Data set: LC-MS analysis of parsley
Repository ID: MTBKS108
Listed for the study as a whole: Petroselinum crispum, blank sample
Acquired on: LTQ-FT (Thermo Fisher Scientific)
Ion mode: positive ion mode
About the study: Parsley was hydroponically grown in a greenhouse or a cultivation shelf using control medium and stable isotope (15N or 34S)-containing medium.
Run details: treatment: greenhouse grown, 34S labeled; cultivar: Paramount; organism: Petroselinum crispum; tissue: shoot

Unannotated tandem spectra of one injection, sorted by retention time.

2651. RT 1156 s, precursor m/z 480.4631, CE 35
> 50 %:
181.964
4–15 %:
146.884 / 164.954

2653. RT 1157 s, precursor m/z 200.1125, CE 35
> 50 %:
181.909 / 183.018
15–50 %:
158.886
4–15 %:
69.026 / 110.976 / 125.914 / 154.059 / 157.992 / 164.099 / 172.044

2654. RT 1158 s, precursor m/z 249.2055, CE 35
> 50 %:
172.923
15–50 %:
114.870 / 230.978
4–15 %:
100.970 / 116.962 / 174.997 / 221.013

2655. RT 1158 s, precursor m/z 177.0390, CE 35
> 50 %:
140.923
4–15 %:
94.911 / 128.979 / 158.965

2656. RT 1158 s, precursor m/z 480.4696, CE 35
> 50 %:
182.062
4–15 %:
146.981 / 164.904

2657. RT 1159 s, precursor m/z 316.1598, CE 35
> 50 %:
274.892 / 297.352 / 298.312 / 298.981
15–50 %:
137.056 / 269.891 / 271.137
4–15 %:
171.055 / 253.098 / 288.338

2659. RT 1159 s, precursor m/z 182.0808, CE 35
> 50 %:
164.951
15–50 %:
136.022

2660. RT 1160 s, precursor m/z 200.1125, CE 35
> 50 %:
182.047 / 183.079
15–50 %:
154.058
4–15 %:
83.911 / 97.946 / 122.055 / 152.082 / 159.020 / 163.973 / 172.149

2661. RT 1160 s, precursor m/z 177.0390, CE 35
> 50 %:
140.914
4–15 %:
94.992 / 128.980 / 158.841

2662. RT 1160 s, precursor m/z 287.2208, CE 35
> 50 %:
125.078 / 203.056 / 269.302
15–50 %:
199.124 / 223.059 / 224.893 / 241.020 / 245.190 / 246.005 / 259.208

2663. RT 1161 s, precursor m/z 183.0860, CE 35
> 50 %:
166.017 / 167.060
15–50 %:
85.938 / 142.873 / 148.063
4–15 %:
124.845 / 138.159 / 140.048 / 141.837 / 156.098

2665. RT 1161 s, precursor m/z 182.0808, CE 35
> 50 %:
164.946
15–50 %:
135.967

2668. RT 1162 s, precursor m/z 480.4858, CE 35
> 50 %:
182.112
15–50 %:
165.071
4–15 %:
147.084 / 463.230

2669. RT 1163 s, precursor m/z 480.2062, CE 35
> 50 %:
182.021
15–50 %:
164.946

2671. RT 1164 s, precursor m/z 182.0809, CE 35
> 50 %:
164.959
15–50 %:
136.018

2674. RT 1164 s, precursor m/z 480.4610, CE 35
> 50 %:
182.074
15–50 %:
164.991

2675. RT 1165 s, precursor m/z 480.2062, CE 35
> 50 %:
182.036
15–50 %:
165.022
4–15 %:
146.952

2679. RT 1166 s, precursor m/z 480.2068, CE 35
> 50 %:
182.034
4–15 %:
165.030

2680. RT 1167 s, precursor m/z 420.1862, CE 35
> 50 %:
181.975
15–50 %:
164.967
4–15 %:
136.092 / 402.430

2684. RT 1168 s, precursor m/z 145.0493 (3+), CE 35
> 50 %:
126.910
15–50 %:
98.922

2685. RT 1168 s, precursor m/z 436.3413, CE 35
> 50 %:
391.132
15–50 %:
390.476
4–15 %:
148.956 / 375.934 / 418.982

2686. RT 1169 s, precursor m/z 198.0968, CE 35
> 50 %:
82.891 / 96.934 / 107.023 / 180.011
15–50 %:
69.007 / 81.006 / 95.004 / 100.007 / 113.989 / 121.021

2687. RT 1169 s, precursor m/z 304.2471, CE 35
> 50 %:
286.150 / 286.975
15–50 %:
262.908
4–15 %:
130.041 / 205.254 / 257.887 / 260.138 / 276.017 / 280.944

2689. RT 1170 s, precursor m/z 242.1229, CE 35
> 50 %:
183.010 / 196.166 / 224.055
15–50 %:
128.167 / 197.175 / 224.939
4–15 %:
83.996 / 153.974 / 212.125 / 214.124

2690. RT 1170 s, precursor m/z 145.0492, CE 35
> 50 %:
126.896
15–50 %:
98.866

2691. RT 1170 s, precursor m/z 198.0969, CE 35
> 50 %:
82.972 / 96.990 / 107.015 / 180.094
15–50 %:
68.955 / 81.027 / 92.927 / 94.996 / 110.978 / 121.052

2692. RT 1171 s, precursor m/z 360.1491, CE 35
> 50 %:
317.055 / 325.193 / 325.894 / 343.031 / 344.116
15–50 %:
199.041 / 211.068 / 301.112 / 315.309 / 342.319

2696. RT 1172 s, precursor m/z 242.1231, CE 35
> 50 %:
196.046 / 224.044
15–50 %:
183.117 / 197.131 / 225.044
4–15 %:
84.001 / 154.088 / 205.182 / 214.236

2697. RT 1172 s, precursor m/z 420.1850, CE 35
> 50 %:
182.084
4–15 %:
135.974 / 165.016

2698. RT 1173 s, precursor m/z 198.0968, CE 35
> 50 %:
80.892 / 82.907 / 95.039 / 97.010 / 106.960 / 121.026 / 180.059
15–50 %:
68.995 / 93.014 / 114.014

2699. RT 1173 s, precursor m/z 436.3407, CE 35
> 50 %:
391.142
15–50 %:
390.436
4–15 %:
149.116 / 182.042 / 307.101 / 417.791

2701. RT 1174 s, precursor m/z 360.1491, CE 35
> 50 %:
324.852 / 341.419 / 342.671
15–50 %:
289.091 / 324.097
4–15 %:
180.089 / 198.129 / 276.989 / 300.148 / 339.937

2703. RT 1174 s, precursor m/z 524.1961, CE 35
> 50 %:
181.998
15–50 %:
164.966

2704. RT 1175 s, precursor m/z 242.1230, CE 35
> 50 %:
183.063 / 223.968
15–50 %:
196.018 / 197.170 / 225.026
4–15 %:
83.973 / 128.091 / 169.960 / 200.961 / 214.143

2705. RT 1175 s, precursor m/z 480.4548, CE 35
> 50 %:
182.084
15–50 %:
165.038

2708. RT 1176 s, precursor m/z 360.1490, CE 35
> 50 %:
324.917 / 341.384
15–50 %:
288.849 / 306.824 / 324.202
4–15 %:
162.837 / 198.002 / 298.300 / 299.354 / 315.156

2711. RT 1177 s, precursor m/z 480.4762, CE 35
> 50 %:
182.026
15–50 %:
164.975
4–15 %:
136.034 / 146.996

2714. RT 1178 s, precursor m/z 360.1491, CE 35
> 50 %:
324.841 / 342.814
15–50 %:
306.795 / 324.134
4–15 %:
162.848 / 198.082 / 288.904 / 299.307 / 340.812

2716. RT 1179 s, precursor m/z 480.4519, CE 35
> 50 %:
182.106
15–50 %:
164.972

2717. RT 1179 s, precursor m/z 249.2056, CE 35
> 50 %:
172.979
15–50 %:
114.928 / 230.987
4–15 %:
101.012 / 116.893 / 174.920 / 203.040

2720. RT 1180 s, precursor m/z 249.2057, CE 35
> 50 %:
172.970
15–50 %:
114.923 / 231.053
4–15 %:
101.066 / 175.041 / 204.030 / 220.974 / 232.101

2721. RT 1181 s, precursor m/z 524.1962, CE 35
> 50 %:
182.185
15–50 %:
300.201 / 428.003
4–15 %:
165.088 / 183.096 / 353.358 / 393.705 / 434.180 / 462.446 / 508.702

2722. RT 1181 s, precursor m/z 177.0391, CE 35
> 50 %:
140.904
4–15 %:
94.873 / 128.981 / 148.991 / 158.851

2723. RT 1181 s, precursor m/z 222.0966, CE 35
> 50 %:
151.953 / 204.008
15–50 %:
180.819 / 204.913
4–15 %:
113.038 / 124.066 / 161.887 / 168.978 / 175.978 / 194.068

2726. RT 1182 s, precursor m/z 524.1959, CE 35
> 50 %:
182.040
15–50 %:
164.890 / 183.019 / 392.046 / 427.854 / 507.385 / 508.031 / 509.140
4–15 %:
309.316 / 364.208

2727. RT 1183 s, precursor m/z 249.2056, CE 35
> 50 %:
173.009
15–50 %:
230.995
4–15 %:
100.864 / 117.017 / 174.986 / 203.087 / 204.161

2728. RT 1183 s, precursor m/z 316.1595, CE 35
> 50 %:
136.949 / 299.280
15–50 %:
271.209 / 273.193 / 275.024 / 288.252
4–15 %:
101.008 / 181.928 / 251.900 / 274.138

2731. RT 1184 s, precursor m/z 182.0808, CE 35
> 50 %:
164.921
15–50 %:
136.010

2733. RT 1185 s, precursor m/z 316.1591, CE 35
> 50 %:
298.876
15–50 %:
137.020 / 269.851 / 298.171
4–15 %:
101.069 / 256.120 / 270.839 / 274.930

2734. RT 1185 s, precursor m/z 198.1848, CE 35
> 50 %:
80.995 / 83.015 / 97.054 / 121.105 / 180.061
15–50 %:
68.938 / 92.990 / 94.934 / 100.022 / 107.039

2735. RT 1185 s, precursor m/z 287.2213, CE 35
> 50 %:
245.795 / 269.281
15–50 %:
124.971 / 175.094 / 203.119 / 222.975 / 224.940 / 240.933
4–15 %:
187.057 / 270.254

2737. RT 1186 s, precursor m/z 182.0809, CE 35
> 50 %:
164.995
15–50 %:
136.022

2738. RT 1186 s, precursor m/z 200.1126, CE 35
> 50 %:
182.000 / 182.970
15–50 %:
158.891
4–15 %:
83.027 / 96.039 / 122.008 / 152.123 / 153.984 / 172.044 / 190.967

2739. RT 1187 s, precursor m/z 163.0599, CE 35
> 50 %:
116.911
15–50 %:
107.053 / 134.993 / 144.985
4–15 %:
102.930 / 121.051 / 126.994

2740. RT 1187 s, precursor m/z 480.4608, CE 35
> 50 %:
182.015
15–50 %:
165.041

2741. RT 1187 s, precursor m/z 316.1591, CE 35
> 50 %:
136.926
15–50 %:
154.021 / 270.986 / 274.951 / 287.337
4–15 %:
100.990 / 182.214 / 269.911 / 273.342 / 301.109

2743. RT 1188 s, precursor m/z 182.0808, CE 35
> 50 %:
164.990
15–50 %:
135.978

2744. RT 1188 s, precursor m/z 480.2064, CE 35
> 50 %:
182.016
15–50 %:
165.008

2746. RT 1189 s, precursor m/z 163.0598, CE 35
> 50 %:
116.964
15–50 %:
106.942 / 134.980 / 144.959
4–15 %:
88.994 / 102.970 / 121.015 / 126.902

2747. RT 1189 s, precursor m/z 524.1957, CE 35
> 50 %:
182.092 / 262.298
15–50 %:
182.995 / 184.083 / 304.086 / 308.082 / 371.057 / 435.910 / 497.955 / 508.567
